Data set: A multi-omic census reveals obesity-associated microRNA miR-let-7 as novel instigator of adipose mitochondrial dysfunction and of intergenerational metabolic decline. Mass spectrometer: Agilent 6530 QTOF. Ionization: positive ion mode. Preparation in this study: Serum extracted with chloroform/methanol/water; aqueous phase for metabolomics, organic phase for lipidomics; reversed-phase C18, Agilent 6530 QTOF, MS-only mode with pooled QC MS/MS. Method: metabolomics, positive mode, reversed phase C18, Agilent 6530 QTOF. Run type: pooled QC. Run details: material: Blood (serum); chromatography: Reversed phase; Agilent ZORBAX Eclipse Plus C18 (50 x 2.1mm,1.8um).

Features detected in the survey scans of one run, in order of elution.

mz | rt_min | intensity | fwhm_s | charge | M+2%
442.331 | 5.78 | 1.7e3 | 3 | - | -
97.969 | 5.78 | 1.6e3 | 30 | - | -
172.956 | 5.78 | 8.3e2 | 12 | - | -
365.191 | 5.78 | 7.3e2 | 7 | - | -
143.960 | 5.78 | 7.2e2 | 2 | - | -
465.279 | 5.78 | 7.1e2 | 3 | - | -
104.107 | 5.78 | 6.8e2 | 10 | - | -
185.115 | 5.78 | 1.4e3 | 13 | - | -
442.323 | 5.78 | 1.3e3 | 4 | - | -
411.240 | 5.78 | 5.8e2 | 3 | - | -
288.287 | 5.79 | 2.8e3 | 2 | - | -
223.169 | 5.79 | 2.2e3 | 2 | - | -
244.263 | 5.79 | 1.6e3 | 2 | - | -
345.273 | 5.79 | 1.5e3 | 2 | - | -
263.075 | 5.79 | 1.3e3 | 5 | - | -
132.101 | 5.79 | 9.6e2 | 41 | - | -
254.250 | 5.79 | 6.6e2 | 2 | - | -
213.148 | 5.80 | 1.7e3 | 3 | - | -
464.288 | 5.80 | 1.4e3 | 2 | - | -
283.074 | 5.80 | 1.3e3 | 1 | - | -
104.105 | 5.80 | 9.7e2 | 7 | - | -
156.046 | 5.80 | 8.4e2 | 3 | - | -
527.227 | 5.80 | 1.2e3 | 14 | - | -
300.182 | 5.80 | 8.9e2 | 2 | - | -
228.161 | 5.81 | 2.5e3 | 2 | - | -
158.962 | 5.81 | 1.8e3 | 49 | - | -
223.988 | 5.81 | 1.4e3 | 23 | - | -
552.335 | 5.81 | 9.8e2 | 2 | - | -
110.011 | 5.81 | 8.2e2 | 17 | - | -
304.282 | 5.81 | 2.6e3 | 3 | - | -
136.051 | 5.81 | 2.2e3 | 60 | - | -
122.963 | 5.81 | 1.4e3 | 5 | - | -
110.009 | 5.81 | 9.6e2 | 18 | - | -
195.128 | 5.81 | 8.6e2 | 6 | - | -
333.202 | 5.81 | 8.5e2 | 9 | - | -
322.147 | 5.82 | 1.5e3 | 2 | - | -
256.265 | 5.82 | 1.5e3 | 2 | - | -
277.165 | 5.82 | 1.5e3 | 3 | - | -
178.123 | 5.82 | 1.3e3 | 25 | - | -
175.079 | 5.82 | 1.1e3 | 4 | - | -
137.131 | 5.82 | 8.9e2 | 8 | - | -
147.075 | 5.82 | 8.4e2 | 6 | - | -
382.208 | 5.82 | 7.0e2 | 2 | - | -
513.262 | 5.82 | 6.6e2 | 3 | - | -
327.100 | 5.82 | 2.0e3 | 2 | - | -
342.336 | 5.82 | 1.3e3 | 2 | - | -
944.992 | 5.82 | 1.0e3 | 8 | - | -
81.937 | 5.82 | 9.3e2 | 11 | - | -
91.505 | 5.82 | 8.7e2 | 25 | - | -
151.104 | 5.82 | 6.8e2 | 2 | - | -
152.029 | 5.82 | 6.1e2 | 10 | - | -
295.173 | 5.82 | 6.0e2 | 2 | - | -
142.961 | 5.82 | 5.9e2 | 9 | - | -
337.164 | 5.83 | 1.5e3 | 5 | - | -
239.146 | 5.83 | 7.0e2 | 3 | - | -
373.272 | 5.84 | 3.0e3 | 2 | 1 | -
389.269 | 5.84 | 1.5e3 | 2 | - | -
167.013 | 5.84 | 1.2e3 | 19 | - | -
215.253 | 5.84 | 9.4e2 | 2 | - | -
186.974 | 5.84 | 6.8e2 | 3 | - | -
299.111 | 5.84 | 2.5e3 | 2 | - | -
61.008 | 5.84 | 1.4e3 | 31 | - | -
354.336 | 5.84 | 8.2e2 | 3 | - | -
242.283 | 5.85 | 2.2e3 | 2 | - | -
175.074 | 5.85 | 1.0e3 | 4 | - | -
542.387 | 5.85 | 8.3e2 | 3 | - | -
273.154 | 5.85 | 7.6e2 | 3 | - | -
427.248 | 5.85 | 7.5e2 | 4 | - | -
123.077 | 5.85 | 7.3e2 | 7 | - | -
586.410 | 5.85 | 6.6e2 | 4 | - | -
355.261 | 5.85 | 6.1e2 | 5 | - | -
240.232 | 5.85 | 2.7e3 | 2 | - | -
320.188 | 5.85 | 2.4e3 | 2 | - | -
515.142 | 5.85 | 1.9e3 | 2 | - | -
293.138 | 5.85 | 1.8e3 | 2 | - | -
109.076 | 5.85 | 7.4e2 | 3 | - | -
159.969 | 5.85 | 6.9e2 | 2 | - | -
471.183 | 5.86 | 2.1e3 | 4 | - | -
337.169 | 5.86 | 1.2e3 | 4 | - | -
493.160 | 5.86 | 1.1e3 | 3 | - | -
223.987 | 5.86 | 1.9e3 | 3 | - | -
223.172 | 5.86 | 1.2e3 | 2 | - | -
318.175 | 5.86 | 1.1e3 | 9 | - | -
195.994 | 5.86 | 1.0e3 | 5 | - | -
122.965 | 5.86 | 8.2e2 | 10 | - | -
454.218 | 5.86 | 7.6e2 | 2 | - | -
349.194 | 5.86 | 6.9e2 | 5 | - | -
116.069 | 5.86 | 6.7e2 | 5 | - | -
217.105 | 5.87 | 1.2e3 | 5 | - | -
452.201 | 5.87 | 7.4e2 | 6 | - | -
144.032 | 5.87 | 6.9e2 | 7 | - | -
290.268 | 5.87 | 6.1e2 | 9 | - | -
409.234 | 5.87 | 6.2e2 | 4 | - | -
440.315 | 5.87 | 6.2e2 | 3 | - | -
467.175 | 5.90 | 1.2e3 | 8 | - | -
156.045 | 5.90 | 8.8e2 | 4 | - | -
348.187 | 5.90 | 6.7e2 | 6 | - | -
353.227 | 5.90 | 1.7e3 | 5 | - | -
684.167 | 5.90 | 1.6e3 | 3 | - | -
614.181 | 5.90 | 1.2e3 | 3 | - | -
356.351 | 5.90 | 1.2e3 | 15 | - | -
249.108 | 5.90 | 1.2e3 | 4 | - | -
464.280 | 5.90 | 1.0e3 | 5 | - | -
469.216 | 5.90 | 8.4e2 | 8 | - | -
525.371 | 5.90 | 7.7e2 | 10 | - | -
151.034 | 5.90 | 7.7e2 | 25 | - | -
571.245 | 5.90 | 7.4e2 | 6 | - | -
312.325 | 5.90 | 7.0e2 | 7 | - | -
620.369 | 5.90 | 6.4e2 | 5 | - | -
98.983 | 5.91 | 1.4e3 | 4 | - | -
575.139 | 5.93 | 2.1e3 | 5 | 1 | -
145.075 | 5.93 | 1.0e3 | 7 | - | -
695.140 | 5.93 | 6.9e2 | 2 | - | -
305.164 | 5.93 | 5.9e2 | 6 | - | -
213.145 | 5.94 | 2.9e3 | 3 | - | -
537.189 | 5.94 | 1.9e3 | 4 | 1 | -
100.156 | 5.94 | 1.4e3 | 13 | - | -
271.153 | 5.94 | 1.4e3 | 3 | - | -
84.960 | 5.94 | 7.5e2 | 37 | - | -
276.160 | 5.94 | 2.3e3 | 3 | - | -
288.180 | 5.94 | 1.4e3 | 8 | - | -
195.994 | 5.94 | 1.0e3 | 15 | - | -
217.109 | 5.94 | 1.0e3 | 5 | - | -
189.091 | 5.94 | 9.6e2 | 1 | - | -
240.158 | 5.95 | 1.6e3 | 2 | - | -
293.147 | 5.95 | 1.4e3 | 5 | - | -
156.041 | 5.95 | 9.0e2 | 8 | - | -
195.124 | 5.95 | 7.8e2 | 5 | - | -
185.114 | 5.95 | 6.5e2 | 7 | - | -
536.309 | 5.95 | 2.2e3 | 2 | - | -
261.117 | 5.95 | 2.1e3 | 2 | - | -
442.300 | 5.95 | 1.3e3 | 8 | - | -
334.213 | 5.95 | 1.2e3 | 3 | - | -
158.002 | 5.95 | 9.9e2 | 11 | - | -
239.150 | 5.95 | 7.6e2 | 6 | - | -
407.210 | 5.95 | 7.4e2 | 5 | - | -
505.174 | 5.95 | 6.6e2 | 5 | - | -
343.292 | 5.95 | 6.2e2 | 3 | - | -
299.184 | 5.96 | 1.5e3 | 2 | - | -
347.218 | 5.96 | 9.5e2 | 4 | - | -
461.192 | 5.96 | 9.4e2 | 3 | - | -
205.141 | 5.96 | 6.6e2 | 2 | - | -
576.260 | 5.96 | 1.9e3 | 2 | 1 | -
100.183 | 5.96 | 8.2e2 | 22 | - | -
300.192 | 5.96 | 6.6e2 | 3 | - | -
257.304 | 5.96 | 5.9e2 | 3 | - | -
223.099 | 5.97 | 2.7e3 | 2 | - | -
149.023 | 5.97 | 2.1e3 | 2 | - | -
147.074 | 5.97 | 8.3e2 | 8 | - | -
205.083 | 5.97 | 6.2e2 | 2 | - | -
577.252 | 5.97 | 6.1e2 | 3 | - | -
118.086 | 5.98 | 3.0e3 | 50 | - | -
227.126 | 5.98 | 2.2e3 | 7 | - | -
368.210 | 5.98 | 2.1e3 | 2 | - | -
395.202 | 5.98 | 1.7e3 | 7 | - | -
158.965 | 5.98 | 1.3e3 | 4 | - | -
739.170 | 5.98 | 8.9e2 | 3 | - | -
140.963 | 5.98 | 8.1e2 | 4 | - | -
614.169 | 5.98 | 6.7e2 | 2 | - | -
525.365 | 5.98 | 5.9e2 | 3 | - | -
315.180 | 5.98 | 1.5e3 | 6 | - | -
359.204 | 5.98 | 8.1e2 | 6 | - | -
368.204 | 5.99 | 2.2e3 | 3 | - | -
223.986 | 5.99 | 1.4e3 | 2 | - | -
369.216 | 5.99 | 1.0e3 | 7 | - | -
165.094 | 5.99 | 7.4e2 | 2 | - | -
186.982 | 5.99 | 6.5e2 | 2 | - | -
251.181 | 5.99 | 2.1e3 | 3 | - | -
223.166 | 5.99 | 2.0e3 | 4 | - | -
524.369 | 5.99 | 1.8e3 | 53 | - | -
395.208 | 5.99 | 1.7e3 | 3 | - | -
133.100 | 5.99 | 1.4e3 | 2 | - | -
637.265 | 5.99 | 6.8e2 | 3 | - | -
614.160 | 5.99 | 6.4e2 | 2 | - | -
268.188 | 5.99 | 5.9e2 | 3 | - | -
350.196 | 5.99 | 5.9e2 | 3 | - | -
271.155 | 6.00 | 2.8e3 | 4 | - | -
167.012 | 6.00 | 1.3e3 | 6 | - | -
285.167 | 6.00 | 1.2e3 | 2 | - | -
357.194 | 6.00 | 7.1e2 | 6 | - | -
172.953 | 6.00 | 5.9e2 | 5 | - | -
620.282 | 6.00 | 2.9e3 | 4 | - | -
258.278 | 6.00 | 2.8e3 | 2 | - | -
427.252 | 6.00 | 8.2e2 | 3 | - | -
193.159 | 6.00 | 7.8e2 | 2 | - | -
154.972 | 6.00 | 7.0e2 | 2 | - | -
632.308 | 6.00 | 6.8e2 | 2 | - | -
505.190 | 6.00 | 6.7e2 | 4 | - | -
663.194 | 6.01 | 2.9e3 | 3 | 1 | 18
293.080 | 6.01 | 2.3e3 | 2 | - | -
318.299 | 6.01 | 2.2e3 | 4 | - | -
527.219 | 6.01 | 8.6e2 | 7 | - | -
353.222 | 6.01 | 8.0e2 | 5 | - | -
483.204 | 6.01 | 7.5e2 | 4 | - | -
124.088 | 6.01 | 6.5e2 | 12 | - | -
184.985 | 6.01 | 1.1e3 | 5 | - | -
173.079 | 6.01 | 7.7e2 | 3 | - | -
116.071 | 6.01 | 6.6e2 | 17 | - | -
68.994 | 6.01 | 5.9e2 | 4 | - | -
625.239 | 6.02 | 2.8e3 | 4 | 1 | 15
266.154 | 6.02 | 1.8e3 | 4 | - | -
261.143 | 6.02 | 1.3e3 | 6 | - | -
100.187 | 6.02 | 7.9e2 | 4 | - | -
407.218 | 6.02 | 7.8e2 | 2 | - | -
233.116 | 6.02 | 1.7e3 | 2 | - | -
500.374 | 6.02 | 1.1e3 | 6 | - | -
158.152 | 6.02 | 9.6e2 | 2 | - | -
265.149 | 6.02 | 8.4e2 | 3 | - | -
109.075 | 6.02 | 6.0e2 | 5 | - | -
713.295 | 6.02 | 5.8e2 | 1 | - | -
239.158 | 6.03 | 1.1e3 | 5 | - | -
303.144 | 6.03 | 9.3e2 | 1 | - | -
217.107 | 6.03 | 9.0e2 | 6 | - | -
549.208 | 6.03 | 7.4e2 | 11 | - | -
669.265 | 6.04 | 2.4e3 | 3 | 1 | -
381.192 | 6.04 | 9.2e2 | 8 | - | -
309.206 | 6.04 | 8.0e2 | 4 | - | -
154.965 | 6.04 | 7.8e2 | 6 | - | -
411.235 | 6.04 | 7.2e2 | 4 | - | -
367.200 | 6.04 | 6.4e2 | 3 | - | -
307.095 | 6.04 | 6.3e2 | 5 | - | -
664.309 | 6.04 | 2.2e3 | 4 | 1 | -
707.220 | 6.04 | 1.4e3 | 4 | - | -
356.349 | 6.04 | 8.7e2 | 3 | - | -
465.211 | 6.04 | 7.2e2 | 3 | - | -
310.207 | 6.05 | 8.0e2 | 6 | - | -
186.976 | 6.05 | 6.0e2 | 5 | - | -
125.986 | 6.05 | 2.1e3 | 11 | - | -
245.117 | 6.05 | 1.1e3 | 6 | - | -
400.223 | 6.05 | 9.9e2 | 3 | - | -
167.017 | 6.05 | 6.2e2 | 7 | - | -
735.273 | 6.06 | 2.6e3 | 4 | 1 | -
243.101 | 6.06 | 2.1e3 | 4 | - | -
337.161 | 6.06 | 1.1e3 | 5 | - | -
505.181 | 6.06 | 7.4e2 | 7 | - | -
527.229 | 6.06 | 7.1e2 | 5 | - | -
332.209 | 6.06 | 1.5e3 | 8 | - | -
178.122 | 6.06 | 1.3e3 | 21 | - | -
713.290 | 6.06 | 1.2e3 | 3 | - | -
924.013 | 6.06 | 1.2e3 | 30 | - | -
708.335 | 6.06 | 1.1e3 | 7 | - | -
465.219 | 6.06 | 1.1e3 | 7 | - | -
91.506 | 6.06 | 1.1e3 | 15 | - | -
779.301 | 6.09 | 7.9e2 | 4 | - | -
752.357 | 6.09 | 6.8e2 | 6 | - | -
757.314 | 6.09 | 6.4e2 | 5 | - | -
355.261 | 6.11 | 2.8e3 | 4 | - | -
177.163 | 6.11 | 2.1e3 | 4 | - | -
395.250 | 6.11 | 8.9e2 | 4 | - | -
349.192 | 6.11 | 8.8e2 | 6 | - | -
369.223 | 6.11 | 8.7e2 | 6 | - | -
367.217 | 6.11 | 7.6e2 | 2 | - | -
215.134 | 6.11 | 7.4e2 | 5 | - | -
433.326 | 6.11 | 6.6e2 | 7 | - | -
459.137 | 6.11 | 5.8e2 | 6 | - | -
571.245 | 6.11 | 7.3e2 | 11 | - | -
385.198 | 6.11 | 7.0e2 | 2 | - | -
647.223 | 6.11 | 6.4e2 | 2 | - | -
198.184 | 6.12 | 2.0e3 | 2 | - | -
366.242 | 6.12 | 2.0e3 | 2 | - | -
407.216 | 6.12 | 1.3e3 | 5 | - | -
353.224 | 6.12 | 9.0e2 | 6 | - | -
64.081 | 6.12 | 8.7e2 | 16 | - | -
259.133 | 6.12 | 8.3e2 | 5 | - | -
143.961 | 6.12 | 6.3e2 | 2 | - | -
110.009 | 6.12 | 6.3e2 | 3 | - | -
300.288 | 6.13 | 1.4e3 | 4 | - | -
235.168 | 6.13 | 1.4e3 | 3 | - | -
549.208 | 6.13 | 8.3e2 | 10 | - | -
483.205 | 6.13 | 7.8e2 | 8 | - | -
311.188 | 6.13 | 5.8e2 | 5 | - | -
219.137 | 6.13 | 2.2e3 | 2 | - | -
156.042 | 6.13 | 1.3e3 | 23 | - | -
555.185 | 6.13 | 1.1e3 | 1 | - | -
407.221 | 6.13 | 1.0e3 | 3 | - | -
406.206 | 6.13 | 9.2e2 | 3 | - | -
159.024 | 6.13 | 7.8e2 | 6 | - | -
519.239 | 6.13 | 7.4e2 | 2 | - | -
247.132 | 6.14 | 2.9e3 | 3 | - | -
485.189 | 6.14 | 1.2e3 | 3 | - | -
288.179 | 6.14 | 1.1e3 | 2 | - | -
480.232 | 6.14 | 9.1e2 | 2 | - | -
436.196 | 6.14 | 8.9e2 | 2 | - | -
487.180 | 6.14 | 7.0e2 | 6 | - | -
122.963 | 6.14 | 6.4e2 | 3 | - | -
223.989 | 6.14 | 2.0e3 | 26 | - | -
441.159 | 6.14 | 1.3e3 | 2 | - | -
305.205 | 6.14 | 1.2e3 | 3 | - | -
145.114 | 6.14 | 8.9e2 | 5 | - | -
211.134 | 6.14 | 6.2e2 | 3 | - | -
486.186 | 6.14 | 6.0e2 | 7 | - | -
305.161 | 6.15 | 2.4e3 | 2 | - | -
318.172 | 6.15 | 1.6e3 | 2 | - | -
331.210 | 6.15 | 1.0e3 | 2 | - | -
527.222 | 6.15 | 7.9e2 | 3 | - | -
327.145 | 6.15 | 2.7e3 | 1 | - | -
145.077 | 6.15 | 1.4e3 | 8 | - | -
172.096 | 6.15 | 6.8e2 | 10 | - | -
341.360 | 6.16 | 3.0e3 | 7 | - | -
288.175 | 6.16 | 1.1e3 | 3 | - | -
147.077 | 6.16 | 1.1e3 | 8 | - | -
259.141 | 6.16 | 8.6e2 | 1 | - | -
637.280 | 6.16 | 7.8e2 | 7 | - | -
279.161 | 6.16 | 7.7e2 | 2 | - | -
365.198 | 6.16 | 7.2e2 | 5 | - | -
307.187 | 6.16 | 6.8e2 | 2 | - | -
632.316 | 6.16 | 6.4e2 | 3 | - | -
195.170 | 6.16 | 6.2e2 | 3 | - | -
302.302 | 6.16 | 1.2e3 | 4 | - | -
497.249 | 6.16 | 1.0e3 | 4 | - | -
271.158 | 6.16 | 9.3e2 | 2 | - | -
274.193 | 6.16 | 6.0e2 | 4 | - | -
116.105 | 6.17 | 6.3e2 | 3 | - | -
357.277 | 6.17 | 1.5e3 | 3 | - | -
167.107 | 6.17 | 1.5e3 | 2 | - | -
214.090 | 6.17 | 1.1e3 | 2 | - | -
351.212 | 6.18 | 1.3e3 | 9 | - | -
132.100 | 6.18 | 1.2e3 | 44 | - | -
274.270 | 6.18 | 8.5e2 | 3 | - | -
194.129 | 6.18 | 7.3e2 | 10 | - | -
409.226 | 6.19 | 2.6e3 | 9 | 1 | -
132.102 | 6.19 | 1.2e3 | 10 | - | -
333.198 | 6.19 | 1.1e3 | 3 | - | -
167.014 | 6.19 | 9.0e2 | 5 | - | -
333.136 | 6.19 | 8.6e2 | 3 | - | -
110.009 | 6.19 | 6.8e2 | 3 | - | -
102.087 | 6.19 | 6.8e2 | 5 | - | -
347.212 | 6.20 | 7.0e2 | 3 | - | -
439.191 | 6.20 | 6.5e2 | 5 | - | -
147.075 | 6.20 | 1.1e3 | 4 | - | -
229.122 | 6.20 | 1.1e3 | 2 | - | -
293.158 | 6.20 | 1.1e3 | 1 | - | -
495.201 | 6.21 | 2.1e3 | 6 | - | -
158.965 | 6.21 | 1.3e3 | 5 | - | -
503.147 | 6.21 | 1.1e3 | 3 | - | -
281.164 | 6.21 | 6.7e2 | 4 | - | -
157.120 | 6.21 | 1.3e3 | 1 | - | -
147.984 | 6.21 | 1.1e3 | 26 | - | -
422.328 | 6.21 | 9.4e2 | 3 | - | -
482.217 | 6.22 | 1.2e3 | 5 | - | -
497.237 | 6.22 | 1.2e3 | 5 | - | -
288.099 | 6.22 | 1.9e3 | 1 | - | -
601.427 | 6.22 | 6.7e2 | 4 | - | -
457.157 | 6.23 | 1.5e3 | 3 | - | -
241.179 | 6.23 | 1.4e3 | 2 | - | -
407.216 | 6.23 | 9.9e2 | 4 | - | -
411.247 | 6.23 | 8.8e2 | 3 | - | -
186.981 | 6.23 | 6.6e2 | 4 | - | -
151.108 | 6.23 | 6.2e2 | 3 | - | -
593.236 | 6.24 | 7.2e2 | 8 | - | -
488.170 | 6.24 | 6.6e2 | 3 | - | -
143.957 | 6.24 | 5.8e2 | 9 | - | -
197.154 | 6.24 | 1.7e3 | 2 | - | -
333.206 | 6.24 | 9.6e2 | 3 | - | -
299.123 | 6.24 | 8.8e2 | 6 | - | -
219.134 | 6.25 | 1.5e3 | 1 | - | -
217.106 | 6.25 | 1.2e3 | 6 | - | -
332.211 | 6.25 | 1.1e3 | 13 | - | -
172.166 | 6.25 | 1.0e3 | 2 | - | -
149.023 | 6.25 | 8.0e2 | 12 | - | -
736.459 | 6.25 | 7.3e2 | 5 | - | -
549.202 | 6.25 | 7.2e2 | 2 | - | -
496.206 | 6.25 | 6.3e2 | 3 | - | -
265.179 | 6.25 | 9.8e2 | 3 | - | -
195.173 | 6.26 | 2.7e3 | 2 | - | -
391.210 | 6.26 | 1.6e3 | 2 | - | -
177.162 | 6.26 | 1.5e3 | 3 | - | -
345.225 | 6.26 | 1.4e3 | 2 | - | -
249.203 | 6.26 | 1.1e3 | 2 | - | -
528.400 | 6.26 | 6.0e2 | 4 | - | -
330.335 | 6.26 | 2.6e3 | 2 | - | -
263.075 | 6.26 | 1.5e3 | 39 | - | -
339.160 | 6.26 | 1.5e3 | 1 | - | -
145.113 | 6.26 | 1.1e3 | 5 | - | -
323.189 | 6.26 | 1.0e3 | 5 | - | -
406.207 | 6.26 | 9.3e2 | 3 | - | -
143.961 | 6.26 | 6.9e2 | 4 | - | -
64.104 | 6.26 | 5.9e2 | 5 | - | -
262.147 | 6.27 | 2.1e3 | 3 | - | -
558.424 | 6.27 | 1.8e3 | 4 | 1 | -
369.225 | 6.27 | 1.3e3 | 19 | - | -
295.135 | 6.27 | 1.2e3 | 5 | - | -
563.373 | 6.27 | 8.7e2 | 5 | - | -
318.221 | 6.27 | 8.2e2 | 3 | - | -
348.205 | 6.27 | 1.7e3 | 3 | - | -
307.179 | 6.27 | 7.7e2 | 4 | - | -
195.126 | 6.27 | 7.3e2 | 7 | - | -
409.276 | 6.28 | 2.8e3 | 2 | - | -
241.180 | 6.28 | 2.0e3 | 3 | - | -
257.174 | 6.28 | 8.4e2 | 5 | - | -
194.134 | 6.28 | 8.3e2 | 7 | - | -
172.098 | 6.28 | 8.2e2 | 5 | - | -
229.271 | 6.28 | 7.6e2 | 4 | - | -
411.252 | 6.28 | 7.6e2 | 4 | - | -
167.012 | 6.28 | 7.1e2 | 7 | - | -
321.231 | 6.28 | 6.7e2 | 5 | - | -
144.037 | 6.28 | 5.8e2 | 3 | - | -
288.179 | 6.29 | 8.2e2 | 5 | - | -
470.328 | 6.29 | 7.7e2 | 3 | - | -
503.144 | 6.29 | 7.0e2 | 4 | - | -
